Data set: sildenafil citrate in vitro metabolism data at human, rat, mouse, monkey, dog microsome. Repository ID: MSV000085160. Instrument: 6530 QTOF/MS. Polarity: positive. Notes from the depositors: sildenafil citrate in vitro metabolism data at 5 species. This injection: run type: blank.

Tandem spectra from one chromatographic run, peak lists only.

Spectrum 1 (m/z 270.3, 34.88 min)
100.1 25
100.9 12
101.1 19
102.1 90
103.1 15
109.0 100
111.0 11
111.0 42
113.0 14
116.0 12
118.9 17
126.9 16
128.9 21
136.9 16
136.9 11
142.9 13
172.1 14
233.0 13

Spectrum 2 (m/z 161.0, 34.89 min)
101.0 100
101.3 14
101.4 8
101.7 12
103.0 15
104.1 29
106.0 9
107.9 9
108.1 53
125.0 18
125.5 45
125.7 8
145.5 40
147.7 8
148.9 9

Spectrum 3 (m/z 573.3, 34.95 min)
105.1 1
216.9 1
217.0 1
253.1 2
271.1 4
272.1 1
325.1 3
343.1 27
344.1 5
457.2 1
485.2 3
501.2 14
502.2 5
503.2 1
573.3 100
573.6 2

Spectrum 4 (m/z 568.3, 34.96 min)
100.0 100
101.1 10
102.1 5
125.1 4
128.1 4
185.0 5
215.0 4
248.9 6
253.0 4
270.8 3
274.9 4
292.8 7
315.3 4
325.1 7
330.8 4
531.3 4
538.0 3
568.4 25

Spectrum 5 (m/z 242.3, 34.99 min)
100.1 100
100.2 3
101.0 19
101.1 9
102.1 48
102.9 3
115.0 4
130.2 4
142.2 16

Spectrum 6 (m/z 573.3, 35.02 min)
205.9 1
216.9 1
248.2 1
250.9 2
253.1 2
271.1 5
325.1 2
343.1 33
344.1 4
345.1 2
485.2 2
486.2 1
501.2 14
502.2 4
573.3 100
573.4 2
573.5 2
573.6 1

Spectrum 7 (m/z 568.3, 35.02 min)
100.0 100
101.0 19
102.1 5
123.1 8
135.1 5
160.9 7
183.0 6
188.0 6
199.0 7
204.9 7
216.9 5
221.1 7
279.1 5
325.1 8
326.1 8
352.8 5
516.1 5
568.4 71

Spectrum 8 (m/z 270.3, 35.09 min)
100.9 41
101.0 29
102.1 98
102.9 32
103.0 35
107.0 42
109.0 72
111.0 100
118.0 27
126.9 49
128.0 36
139.9 25
140.0 41
142.0 40
156.1 27
167.1 35
206.1 29
257.1 31

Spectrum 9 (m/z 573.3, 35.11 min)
102.1 1
184.1 1
217.0 1
238.8 1
253.1 1
271.1 5
289.1 1
325.1 2
343.1 31
344.1 5
485.2 1
501.2 13
502.2 4
573.3 100
573.4 2
573.5 2

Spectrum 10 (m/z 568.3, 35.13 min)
100.0 100
100.2 4
101.1 12
107.1 8
125.0 5
141.0 5
143.1 5
171.0 4
173.1 6
185.0 4
185.0 4
193.0 6
246.9 5
257.9 5
290.8 7
307.2 5
467.1 4
568.4 41

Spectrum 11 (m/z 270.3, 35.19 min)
100.1 18
102.1 100
105.1 17
109.0 65
110.0 18
111.0 56
111.1 21
115.0 18
116.0 31
116.9 27
131.1 25
132.9 21
140.0 15
143.1 25
144.9 19
157.0 15
178.0 17
205.1 16

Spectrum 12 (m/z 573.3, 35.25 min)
102.1 1
253.1 3
270.3 1
271.1 4
325.1 2
343.1 32
344.1 6
345.1 1
501.2 12
502.2 6
503.2 1
573.3 100
573.4 2
573.5 2
